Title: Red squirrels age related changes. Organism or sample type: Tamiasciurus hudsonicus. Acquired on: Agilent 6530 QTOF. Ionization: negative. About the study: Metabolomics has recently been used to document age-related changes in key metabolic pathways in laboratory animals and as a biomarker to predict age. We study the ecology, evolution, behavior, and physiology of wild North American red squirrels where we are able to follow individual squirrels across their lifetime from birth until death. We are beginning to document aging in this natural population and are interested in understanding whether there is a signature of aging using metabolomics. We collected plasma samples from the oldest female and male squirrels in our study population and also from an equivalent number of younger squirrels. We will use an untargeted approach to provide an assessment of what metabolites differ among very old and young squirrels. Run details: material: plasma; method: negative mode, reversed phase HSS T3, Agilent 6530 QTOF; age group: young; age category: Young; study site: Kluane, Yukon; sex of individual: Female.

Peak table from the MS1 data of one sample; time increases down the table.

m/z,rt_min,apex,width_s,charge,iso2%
560.590,0.59,3.1e3,3,-,-
562.589,0.59,2.8e3,3,-,-
284.777,0.59,2.8e3,2,-,-
558.598,0.59,2.4e3,2,-,-
384.718,0.59,2.4e3,2,-,-
444.673,0.59,2.4e3,3,-,-
502.633,0.59,2.0e3,3,-,-
698.566,0.59,1.8e3,2,-,-
450.708,0.60,1.7e3,3,-,-
164.999,0.63,1.1e4,3,-,-
328.715,0.63,9.4e3,3,-,-
212.797,0.63,7.1e3,3,-,-
384.678,0.63,6.5e3,2,-,-
386.676,0.63,6.3e3,2,-,-
444.637,0.63,6.3e3,2,-,-
272.753,0.63,4.9e3,3,-,-
330.712,0.63,3.8e3,3,-,-
128.980,0.63,3.4e3,3,-,-
286.730,0.63,1.9e3,3,-,-
294.025,0.63,1.8e3,3,-,-
561.724,0.64,2.6e3,2,-,-
342.695,0.64,1.6e3,2,-,-
208.803,0.65,1.1e4,3,-,-
210.023,0.65,8.5e3,3,-,-
154.840,0.65,6.6e3,3,-,-
196.029,0.65,4.5e3,3,-,-
152.007,0.65,4.3e3,3,-,-
148.021,0.65,4.3e3,3,-,-
74.975,0.65,2.6e3,3,-,-
517.750,0.65,2.2e3,2,-,-
349.920,0.65,1.9e3,3,-,-
955.972,0.66,1.2e4,8,1,37
186.993,0.66,1.1e4,3,-,-
341.870,0.66,3.2e3,2,-,-
189.044,0.67,4.5e3,2,-,-
159.034,0.67,1.9e3,3,-,-
162.033,0.67,1.6e3,3,-,-
173.051,0.68,7.2e3,3,-,-
169.012,0.69,2.1e3,3,-,-
671.027,0.72,2.4e3,4,-,-
615.054,0.72,2.2e3,5,-,-
570.995,0.72,2.2e3,3,-,-
555.102,0.73,8.3e3,3,-,-
613.063,0.73,5.7e3,3,-,-
791.101,0.73,3.1e3,4,-,-
656.085,0.73,2.2e3,4,-,-
685.980,0.73,2.2e3,2,1,-
450.982,0.73,2.1e3,3,-,-
852.984,0.73,1.9e3,3,-,-
344.873,0.73,1.8e3,3,-,-
706.957,0.73,1.7e3,3,-,-
833.042,0.73,6.3e3,2,-,-
898.991,0.73,5.8e3,3,-,-
643.014,0.73,4.5e3,2,-,-
769.119,0.73,3.6e3,3,-,-
892.985,0.73,3.1e3,3,-,-
678.969,0.73,2.8e3,2,-,-
955.090,0.73,2.8e3,2,-,-
982.989,0.73,2.3e3,8,-,-
920.974,0.73,2.2e3,3,1,-
974.979,0.73,1.9e3,2,-,-
742.936,0.73,1.7e3,4,-,-
977.071,0.74,2.7e3,3,-,-
763.059,0.74,2.4e3,3,-,-
996.968,0.74,2.1e3,2,-,-
516.997,0.74,2.0e3,3,-,-
719.092,0.74,1.8e3,3,-,-
999.050,0.74,1.6e3,3,-,-
760.972,0.75,3.3e3,3,-,-
328.918,0.76,1.0e4,2,1,67
332.949,0.76,5.3e3,3,-,-
347.023,0.76,5.2e3,4,-,-
386.878,0.76,3.7e3,3,-,-
361.039,0.76,3.5e3,2,-,-
264.057,0.76,2.1e3,3,-,-
151.007,0.77,6.6e3,3,-,-
388.874,0.77,4.2e3,3,-,-
549.055,0.77,4.0e3,4,-,-
435.043,0.77,3.4e3,4,-,-
202.975,0.77,2.7e3,4,-,-
437.042,0.77,2.4e3,3,-,-
160.842,0.77,2.4e3,4,-,-
369.006,0.77,2.4e3,6,-,-
172.830,0.77,2.3e3,4,-,-
165.040,0.77,2.2e3,5,-,-
174.083,0.77,2.0e3,11,-,-
333.045,0.77,1.8e3,3,-,-
186.983,0.77,1.7e3,3,-,-
160.061,0.78,7.0e3,4,-,-
260.023,0.78,5.8e3,4,-,-
152.884,0.78,3.6e3,4,-,-
150.886,0.78,3.6e3,4,-,-
268.801,0.78,3.3e3,4,-,-
226.969,0.78,2.7e3,5,-,-
170.833,0.78,2.6e3,3,-,-
270.799,0.78,2.3e3,4,-,-
387.113,0.78,2.2e3,3,-,-
210.842,0.78,2.0e3,4,-,-
155.007,0.78,1.7e3,4,-,-
148.042,0.78,6.0e3,5,-,-
149.043,0.78,3.5e3,15,-,-
286.929,0.78,2.8e3,4,-,-
208.845,0.78,2.1e3,3,-,-
266.804,0.78,2.1e3,4,-,-
144.967,0.78,1.8e3,7,-,-
234.859,0.78,1.8e3,3,-,-
92.929,0.79,7.9e3,5,-,-
94.925,0.79,5.1e3,5,-,-
401.955,0.79,2.5e3,5,-,-
204.943,0.80,4.4e3,3,-,-
206.940,0.80,4.2e3,3,-,-
252.963,0.80,2.8e3,4,-,-
212.955,0.80,2.3e3,5,-,-
115.004,0.81,9.2e3,4,-,-
303.032,0.81,5.0e3,4,-,-
393.005,0.81,4.4e3,6,-,-
252.961,0.81,2.8e3,3,-,-
288.921,0.81,2.6e3,6,-,-
454.995,0.81,2.1e3,9,-,-
627.136,0.81,2.0e3,7,-,-
605.157,0.81,1.9e3,6,-,-
450.963,0.81,1.8e3,2,-,-
71.015,0.81,1.7e3,5,-,-
431.138,0.82,3.6e3,6,1,-
539.137,0.82,2.4e3,7,-,-
316.957,0.82,2.4e3,4,-,-
318.954,0.82,2.2e3,5,-,-
335.047,0.83,1.2e4,9,1,-
258.998,0.83,9.1e3,7,-,-
245.027,0.83,5.4e3,2,-,-
105.019,0.83,4.3e3,8,-,-
85.030,0.83,4.2e3,6,-,-
260.999,0.83,3.7e3,6,-,-
431.140,0.83,3.4e3,4,1,-
433.013,0.83,3.4e3,5,-,-
373.011,0.83,1.7e3,4,-,-
208.974,0.83,1.1e4,8,-,-
333.089,0.83,4.1e3,6,-,-
411.032,0.83,3.6e3,6,-,-
199.025,0.83,2.9e3,7,-,-
425.059,0.83,2.1e3,5,-,-
456.005,0.83,2.0e3,8,-,-
126.019,0.84,5.0e3,9,-,-
344.999,0.84,3.4e3,11,-,-
209.063,0.84,2.0e3,9,-,-
251.077,0.84,1.9e3,4,-,-
284.042,0.84,1.8e3,5,-,-
352.060,0.86,4.7e3,5,1,-
445.000,0.86,3.1e3,3,-,-
391.070,0.86,3.0e3,3,-,-
486.073,0.86,2.2e3,3,-,-
410.023,0.86,2.2e3,4,-,-
196.028,0.86,1.7e3,4,-,-
146.047,0.87,9.9e3,4,-,-
187.991,0.87,8.9e3,4,-,-
372.105,0.87,8.3e3,4,1,-
247.988,0.87,8.1e3,4,-,-
337.020,0.87,5.9e3,3,-,-
298.007,0.87,5.3e3,6,-,-
130.039,0.87,3.5e3,4,-,-
113.023,0.87,3.1e3,4,-,-
264.073,0.87,2.7e3,4,-,-
305.943,0.87,2.6e3,5,-,-
396.975,0.87,2.3e3,4,-,-
243.956,0.88,4.4e3,5,-,-
296.043,0.88,3.6e3,3,-,-
245.951,0.88,2.9e3,4,-,-
411.038,0.88,2.8e3,4,-,-
339.017,0.88,1.8e3,4,-,-
172.061,0.88,1.6e3,4,-,-
131.044,0.89,6.4e3,5,-,-
389.058,0.89,2.7e3,6,-,-
221.070,0.89,2.0e3,5,-,-
301.912,0.89,1.8e3,3,-,-
371.019,0.89,1.6e3,4,-,-
285.062,0.89,5.9e3,5,1,-
116.070,0.90,1.0e4,4,-,-
190.071,0.90,8.6e3,3,-,-
254.031,0.90,5.6e3,4,-,-
273.074,0.90,5.3e3,5,-,-
207.051,0.90,4.4e3,10,-,-
169.020,0.90,2.3e3,7,-,-
233.036,0.90,2.0e3,5,-,-
275.072,0.90,2.0e3,7,-,-
318.022,0.90,1.9e3,3,-,-
156.916,0.90,1.6e3,7,-,-
154.919,0.91,3.6e3,10,-,-
351.056,0.91,3.2e3,5,-,-
177.042,0.91,2.7e3,9,-,-
202.974,0.92,1.0e4,5,-,-
264.967,0.92,4.9e3,4,-,-
379.094,0.92,2.2e3,3,-,-
282.918,0.92,2.0e3,4,-,-
281.044,0.93,1.1e4,7,-,-
157.014,0.93,9.8e3,6,-,-
286.944,0.93,3.7e3,3,-,-
203.054,0.93,2.8e3,5,-,-
74.025,0.93,1.9e3,5,-,-
257.028,0.94,6.5e3,6,-,-
226.962,0.94,3.1e3,4,-,-
148.043,0.94,1.0e4,8,-,-
246.015,0.94,2.3e3,4,-,-
227.065,0.94,2.3e3,3,-,-
439.089,0.94,1.6e3,5,-,-
341.025,0.94,1.6e3,5,-,-
159.030,0.95,6.0e3,6,-,-
129.024,0.95,5.4e3,2,-,-
171.030,0.95,4.7e3,3,-,-
284.973,0.95,1.6e3,4,-,-
227.017,0.96,6.7e3,2,-,-
172.962,0.96,3.4e3,2,-,-
158.045,0.96,2.9e3,9,-,-
223.028,0.96,1.8e3,5,-,-
163.060,0.97,7.4e3,5,-,-
71.014,0.97,5.0e3,4,-,-
238.034,0.97,2.8e3,8,-,-
266.969,0.97,2.6e3,4,-,-
203.997,0.97,2.4e3,5,-,-
269.023,0.97,2.3e3,6,-,-
350.041,0.97,1.7e3,9,-,-
175.026,0.98,6.9e3,7,-,-
333.093,0.98,6.3e3,5,-,-
127.038,0.98,2.5e3,9,-,-
444.999,0.98,2.2e3,4,-,-
272.075,0.98,2.1e3,4,-,-
223.076,0.98,1.8e3,6,-,-
155.014,0.98,1.6e3,9,-,-
134.015,0.99,1.8e3,4,-,-
225.060,1.00,9.7e3,26,-,-
186.045,1.00,5.9e3,5,-,-
146.046,1.00,3.8e3,3,-,-
152.028,1.00,3.2e3,6,-,-
257.074,1.00,2.6e3,4,-,-
217.976,1.00,2.0e3,5,-,-
383.122,1.00,2.0e3,6,-,-
319.049,1.00,1.6e3,5,-,-
335.049,1.01,1.1e4,4,1,-
126.998,1.01,6.9e3,6,-,-
131.041,1.01,1.8e3,2,-,-
379.086,1.01,1.7e3,6,-,-
218.047,1.01,1.6e3,5,-,-
130.051,1.02,6.9e3,3,-,-
416.057,1.02,2.8e3,5,-,-
357.102,1.02,2.6e3,4,-,-
257.022,1.02,1.6e3,4,-,-
381.030,1.03,1.1e4,3,1,-
264.989,1.03,5.6e3,3,-,-
325.017,1.03,4.7e3,4,-,-
403.011,1.03,2.7e3,4,-,-
359.048,1.04,8.3e3,4,-,-
663.000,1.04,3.5e3,4,-,-
272.959,1.04,2.8e3,6,-,-
595.039,1.04,1.9e3,3,-,-
641.019,1.04,1.0e4,4,1,10
101.023,1.04,9.2e3,4,-,-
448.992,1.04,7.2e3,5,1,-
169.046,1.04,7.1e3,3,-,-
855.028,1.04,3.5e3,3,1,-
421.000,1.04,3.4e3,4,-,-
150.932,1.04,2.5e3,4,-,-
877.011,1.04,2.2e3,4,1,-
152.930,1.04,2.1e3,3,-,-
635.008,1.04,1.8e3,4,-,-
213.001,1.05,7.9e3,4,-,-
546.960,1.05,5.3e3,4,1,15
738.988,1.05,3.9e3,3,1,-
430.920,1.05,2.7e3,6,-,-
442.982,1.05,2.3e3,4,-,-
435.958,1.05,2.0e3,5,-,-
644.930,1.05,1.8e3,5,-,-
656.993,1.05,1.8e3,4,-,-
505.088,1.05,1.6e3,5,-,-
760.967,1.06,3.0e3,5,-,-
481.081,1.06,1.7e3,9,-,-
270.960,1.07,8.2e3,6,-,-
332.951,1.07,8.2e3,5,-,-
259.005,1.07,3.0e3,4,-,-
115.000,1.07,3.0e3,4,-,-
216.909,1.08,2.8e3,21,-,-
387.020,1.08,2.5e3,3,-,-
129.020,1.09,7.4e3,11,-,-
353.010,1.09,4.1e3,4,-,-
374.990,1.09,2.2e3,3,-,-
116.071,1.09,2.1e3,19,-,-
229.032,1.10,7.9e3,4,1,-
142.050,1.10,5.0e3,7,-,-
99.009,1.10,2.7e3,4,-,-
289.062,1.10,2.4e3,3,-,-
275.039,1.10,2.0e3,2,-,-
342.056,1.10,1.7e3,5,-,-
176.975,1.11,5.4e3,4,-,-
185.008,1.11,5.1e3,4,-,-
258.949,1.11,3.1e3,6,-,-
196.960,1.11,2.8e3,4,-,-
277.861,1.11,1.6e3,5,-,-
171.008,1.12,7.5e3,4,-,-
203.017,1.12,2.2e3,5,-,-
169.019,1.12,1.9e3,5,-,-
254.977,1.12,1.8e3,7,-,-
193.069,1.13,2.6e3,5,-,-
280.046,1.14,2.7e3,3,-,-
206.046,1.14,1.9e3,5,-,-
304.051,1.14,1.9e3,5,-,-
208.976,1.15,6.0e3,7,-,-
160.841,1.15,2.2e3,12,-,-
162.838,1.15,1.9e3,13,-,-
199.804,1.16,2.2e3,9,-,-
195.810,1.17,4.5e3,9,-,-
205.036,1.17,4.4e3,6,-,-
164.947,1.17,3.7e3,11,-,-
197.807,1.19,4.6e3,11,-,-
213.889,1.19,1.7e3,10,-,-
387.021,1.19,2.7e3,4,-,-
131.049,1.19,1.7e3,6,-,-
248.996,1.21,3.5e3,7,-,-
188.000,1.21,3.1e3,7,-,-
290.877,1.21,2.7e3,6,-,-
185.994,1.22,9.2e3,6,-,-
247.984,1.22,7.0e3,5,-,-
372.104,1.22,6.9e3,5,1,9
196.022,1.22,5.4e3,5,1,-
308.098,1.22,4.7e3,6,1,-
187.996,1.22,3.6e3,3,-,-
240.042,1.22,3.6e3,7,-,-
164.012,1.22,3.4e3,5,-,-
288.878,1.22,2.5e3,3,-,-
305.944,1.22,1.6e3,5,-,-
129.030,1.23,9.7e3,3,-,-
396.115,1.23,7.4e3,5,1,-
257.075,1.23,3.6e3,3,-,-
302.051,1.23,2.0e3,5,-,-
331.089,1.23,1.9e3,5,-,-
418.097,1.24,2.9e3,5,-,-
73.030,1.24,9.8e3,4,1,-
306.041,1.24,1.6e3,5,-,-
288.119,1.25,1.9e3,5,-,-
145.058,1.26,3.6e3,7,-,-
292.078,1.26,2.2e3,10,-,-
71.014,1.26,1.8e3,6,-,-
248.054,1.27,6.4e3,15,-,-
231.097,1.28,1.9e3,5,-,-
129.021,1.29,6.8e3,4,-,-
270.974,1.29,3.6e3,9,-,-
419.108,1.29,2.2e3,6,-,-
190.070,1.29,3.3e3,5,-,-
125.021,1.29,3.2e3,4,-,-
118.941,1.29,2.5e3,5,-,-
174.077,1.29,2.5e3,7,-,-
202.049,1.29,2.2e3,4,-,-
155.013,1.29,2.1e3,10,-,-
169.044,1.29,1.9e3,5,-,-
160.060,1.30,6.6e3,5,-,-
101.024,1.30,5.5e3,7,-,-
159.029,1.30,4.9e3,8,-,-
221.008,1.30,2.5e3,4,-,-
169.047,1.30,1.9e3,5,-,-
177.040,1.30,1.8e3,4,-,-
171.032,1.31,9.1e3,3,-,-
441.085,1.31,3.6e3,7,1,-
172.060,1.31,2.6e3,5,-,-
395.094,1.31,2.4e3,8,-,-
203.052,1.31,2.4e3,5,-,-
239.022,1.31,1.9e3,8,-,-
231.042,1.31,1.6e3,5,-,-
183.062,1.32,4.1e3,4,-,-
139.012,1.32,2.5e3,6,-,-
528.088,1.32,2.1e3,8,-,-
218.045,1.32,1.8e3,6,-,-
231.095,1.32,1.6e3,5,-,-
238.026,1.33,9.0e3,9,-,-
223.024,1.33,2.5e3,6,-,-
218.041,1.33,2.3e3,5,-,-
203.055,1.33,1.8e3,10,-,-
241.037,1.33,1.8e3,5,-,-
216.043,1.34,5.7e3,8,-,-
300.016,1.34,4.9e3,7,-,-
193.016,1.34,2.5e3,7,-,-
113.021,1.34,1.8e3,5,-,-
174.977,1.34,7.4e3,5,-,-
285.063,1.34,4.1e3,5,-,-
320.074,1.34,3.9e3,4,1,-
342.055,1.34,3.6e3,4,-,-
470.129,1.34,3.3e3,7,1,-
360.129,1.34,3.2e3,9,-,-
240.023,1.34,2.9e3,6,-,-
73.030,1.35,8.5e3,4,1,-
385.101,1.35,6.5e3,4,-,-
407.084,1.35,5.5e3,5,1,-
236.969,1.35,5.0e3,4,-,-
175.020,1.35,3.7e3,5,-,-
185.008,1.35,3.0e3,3,-,-
176.975,1.35,2.4e3,6,-,-
361.090,1.36,7.7e3,4,-,-
230.995,1.36,2.5e3,5,-,-
228.052,1.36,2.0e3,6,-,-
99.009,1.37,2.0e3,5,-,-
137.029,1.37,1.7e3,4,-,-
347.109,1.38,7.7e3,7,1,6
177.075,1.38,5.7e3,6,-,-
341.029,1.38,4.7e3,8,-,-
